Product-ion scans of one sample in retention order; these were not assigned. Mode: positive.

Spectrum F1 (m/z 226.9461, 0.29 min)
95.070:48 95.076:91 95.082:76 97.959:97 97.965:100 97.971:45 100.019:58 100.025:100 100.031:73 100.903:58 100.910:67 100.916:55 100.923:70 100.929:97 100.935:76 105.067:76 105.073:70 114.943:67 114.949:61 116.960:52 116.967:45 166.946:73 166.955:82 190.995:79 191.003:64

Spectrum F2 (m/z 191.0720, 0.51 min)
97.068:24 100.069:65 100.076:75 100.082:44 105.960:40 106.983:71 110.059:64 114.086:100 114.990:64 136.032:44

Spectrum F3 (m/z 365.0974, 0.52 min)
96.899:31 96.906:44 131.129:41 144.058:38 162.043:33 164.926:100 168.147:35 191.074:48 191.100:30 196.013:32 201.105:33 203.046:56 212.021:33 213.976:30 215.055:47 262.115:28 296.948:36

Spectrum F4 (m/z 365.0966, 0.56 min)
96.918:52 105.862:86 110.072:62 115.086:76 130.099:76 130.998:79 173.994:93 176.061:57 177.083:52 187.039:76 191.056:93 201.006:64 201.114:76 202.205:69 203.046:100 219.023:83 223.054:69 226.043:67 244.231:95 365.102:71

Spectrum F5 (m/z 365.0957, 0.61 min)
96.082:73 96.918:63 119.085:68 130.084:61 135.064:71 140.980:71 140.988:59 141.071:71 147.054:88 147.062:63 149.009:66 149.017:93 154.044:59 154.052:81 159.065:59 180.898:100 180.906:83 201.033:90 201.042:85 235.107:73 235.117:63 246.908:71 259.111:88 259.121:81 279.175:63 279.185:83 305.201:68 305.213:81

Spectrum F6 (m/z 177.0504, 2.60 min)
97.062:47 97.068:58 97.074:30 97.984:49 97.990:88 97.996:67 98.003:28 109.042:37 109.049:56 109.055:40 112.983:42 112.990:47 112.997:28 118.082:79 118.089:100 118.096:60 137.057:33 137.064:47 137.071:30 157.069:37 157.077:58 157.085:40

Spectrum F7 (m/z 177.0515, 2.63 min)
121.068:61 131.078:77 133.042:61 146.055:77 161.098:100

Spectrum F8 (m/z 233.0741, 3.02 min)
98.923:24 113.964:23 122.014:32 123.082:44 131.996:27 143.084:26 145.066:51 146.086:31 147.039:53 151.032:33 159.073:35 159.113:24 161.058:52 162.067:32 167.070:28 174.070:47 175.935:24 190.057:100 217.044:26

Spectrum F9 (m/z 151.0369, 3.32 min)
117.056:44 117.063:100 117.070:97 117.077:44

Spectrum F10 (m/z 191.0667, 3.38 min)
105.073:31 107.081:27 108.056:35 112.080:31 115.045:37 133.005:41 147.047:26 150.985:30 151.040:100 162.108:40 163.047:27 173.049:42 186.024:26

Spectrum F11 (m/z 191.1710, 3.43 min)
98.967:68 98.973:95 98.980:82 98.986:63 98.992:43 107.042:49 107.048:49 107.075:57 107.081:95 107.088:68 112.067:52 112.074:54 114.997:54 115.004:65 115.011:58 129.058:52 129.065:74 129.072:55 133.078:54 133.996:45 151.008:46 151.016:78 151.024:95 151.032:100 151.040:88 153.052:60 153.060:52 176.036:51

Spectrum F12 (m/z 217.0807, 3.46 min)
95.970:38 95.976:38 105.067:100 107.081:39 113.098:54 156.092:45 168.988:42 172.065:49 173.124:39

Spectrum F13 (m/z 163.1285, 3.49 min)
98.967:44 98.973:68 98.980:51 103.033:61 104.067:63 105.034:100 106.072:59 130.070:54 134.010:56

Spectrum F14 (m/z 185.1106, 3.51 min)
103.058:48 106.032:57 108.050:73 109.102:82 111.081:64 117.063:100 123.012:45 124.021:61 128.978:43 138.092:41 183.091:43

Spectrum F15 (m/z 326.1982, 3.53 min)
97.062:53 107.042:53 107.062:57 107.068:62 109.075:62 109.082:55 111.088:45 111.094:57 119.078:45 119.085:45 122.098:53 148.111:48 160.969:45 160.977:90 160.986:87 163.128:50 163.136:53 179.108:47 181.026:53 181.034:100 181.043:93 181.051:50 186.137:48 217.081:60 225.156:47 268.071:52 268.081:57 316.997:50

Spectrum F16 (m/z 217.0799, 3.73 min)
97.959:22 114.005:27 115.052:30 117.063:32 121.034:24 127.052:22 128.057:43 131.093:29 134.032:23 144.081:38 147.031:26 156.052:56 171.075:60 174.061:100 182.087:25 190.109:25 191.065:32 217.081:57

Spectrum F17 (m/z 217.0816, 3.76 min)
96.082:56 96.088:57 97.037:40 100.114:46 100.923:60 100.929:79 100.935:53 105.028:35 105.034:34 105.067:44 123.047:47 123.054:40 133.093:38 133.100:54 133.108:37 135.079:49 135.086:37 142.061:37 142.068:38 144.043:35 145.051:38 145.059:44 147.039:44 174.053:57 174.061:100 174.070:76 201.060:38 204.015:35

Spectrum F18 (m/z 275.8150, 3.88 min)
114.086:16 116.055:14 116.946:14 117.056:23 118.068:27 118.946:22 119.071:100 123.979:19 124.007:14 126.945:19 133.100:15 144.959:16 145.043:16 145.097:16 151.055:15 164.022:35 165.024:16 165.064:78 182.053:15 229.975:13

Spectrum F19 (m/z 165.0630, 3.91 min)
103.052:100 104.047:91 118.960:81 144.036:75

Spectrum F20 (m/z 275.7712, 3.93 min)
97.062:35 97.068:35 107.088:35 114.983:35 119.043:32 119.071:58 124.064:35 136.930:43 173.007:29 173.124:51 175.068:36 185.099:32 191.074:39 197.144:34 208.109:36 218.027:39 258.039:100

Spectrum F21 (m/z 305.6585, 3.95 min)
95.076:64 95.082:78 95.089:39 105.054:47 105.060:100 105.067:95 105.073:47 110.066:44 113.985:34 119.071:62 119.078:55 121.061:45 121.068:48 121.075:34 131.078:48 131.086:44 145.097:62 145.105:45 149.095:36 165.064:45 201.087:47 211.042:45 226.043:38 241.075:45 241.085:42 249.069:38 249.079:56 249.089:41

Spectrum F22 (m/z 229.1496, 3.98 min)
103.020:100 117.070:52 125.981:60 128.942:40 130.055:85 142.121:62 158.106:73 162.091:73 165.081:60 173.032:67 190.127:40 211.161:62

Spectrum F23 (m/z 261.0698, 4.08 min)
95.076:60 95.082:63 97.965:32 100.929:33 102.042:38 113.957:35 113.978:43 126.002:51 129.065:39 145.097:39 149.133:37 151.032:56 161.058:100 174.061:57 187.031:45 189.060:35 203.028:76 219.051:40 227.123:40 231.016:33

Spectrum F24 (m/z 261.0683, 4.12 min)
95.082:33 95.089:31 111.041:41 117.056:31 117.111:31 128.064:29 135.079:28 151.040:50 161.050:90 185.056:100 186.059:28 187.031:68 189.042:72 191.065:55 213.048:48 214.069:29 215.027:40 216.034:39 243.022:46 244.033:38 259.050:31

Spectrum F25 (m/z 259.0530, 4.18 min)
108.083:48 108.089:51 109.095:33 109.102:42 115.980:33 134.062:31 141.056:35 141.063:42 141.962:34 143.062:32 143.069:31 159.105:34 185.047:79 185.056:100 185.064:55 189.112:34 189.121:47 189.130:33 207.020:42 207.029:32 213.030:31 213.039:34 213.048:38 213.058:36 214.051:32 244.023:42 244.033:75 244.043:64

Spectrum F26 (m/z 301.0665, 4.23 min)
94.971:49 95.082:58 95.089:49 102.132:53 107.081:82 107.088:91 107.094:76 129.058:84 129.065:91 129.072:58 135.108:58 135.115:49 144.058:56 147.093:47 149.126:51 161.074:56 183.022:60 183.031:100 183.039:95 183.048:58 191.091:51 200.061:67 211.032:58 218.121:53 227.037:53 254.035:55 270.103:55 270.113:53

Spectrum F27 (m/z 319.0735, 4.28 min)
95.039:46 95.045:55 95.051:32 102.132:96 123.040:34 141.048:33 221.086:47 229.041:57 230.052:39 234.037:33 239.029:35 243.052:33 245.066:30 249.069:100 257.040:76 258.039:52 261.036:55 286.029:65 301.055:32

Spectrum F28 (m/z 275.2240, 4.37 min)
141.071:73 143.084:52 158.074:83 169.054:83 170.071:78 171.075:77 181.060:75 183.065:69 187.065:91 196.039:100 197.054:95 201.087:62 211.069:70 212.076:56 214.051:82 229.080:62 239.058:77 242.053:58 257.081:72

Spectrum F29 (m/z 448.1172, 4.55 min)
109.062:38 111.041:40 115.031:32 115.038:32 127.110:49 127.117:36 141.048:71 141.056:89 141.063:54 172.148:34 187.144:34 223.121:35 226.004:43 227.056:34 227.066:41 229.137:40 249.992:36 250.002:43 263.144:34 267.977:34 311.054:40 311.065:35 361.120:34 392.049:34 392.061:38 411.667:70 411.692:100 411.770:100

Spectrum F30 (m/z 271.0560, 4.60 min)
95.076:81 95.082:100 95.089:68 105.067:46 107.081:44 107.088:40 111.067:39 128.957:47 145.089:47 145.097:51 148.947:54 148.955:70 148.963:40 151.047:37 151.110:42 156.084:37 165.064:51 165.073:37 170.992:44 171.000:42 174.061:46 174.070:46 194.097:58 194.106:44 198.063:42 215.065:56 258.100:61 258.110:46

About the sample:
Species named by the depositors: Fungi
Instrument: micrOTOF
Preparation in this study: Crude extracts of fungal pure cultures analysed by UPLC-HR-ESI-MS/MS on a micrOTOF instrument.
Material: crude extract of pure culture
Method: UPLC-HR-ESI-MS/MS micrOTOF
Setting: root endosphere of plants, Europe
Project: Metabolomics-based chemotaxonomy of root endophytic fungi - UPLC-HR-ESI-MS/MS dataset
Tags: Endophytes, Fungi
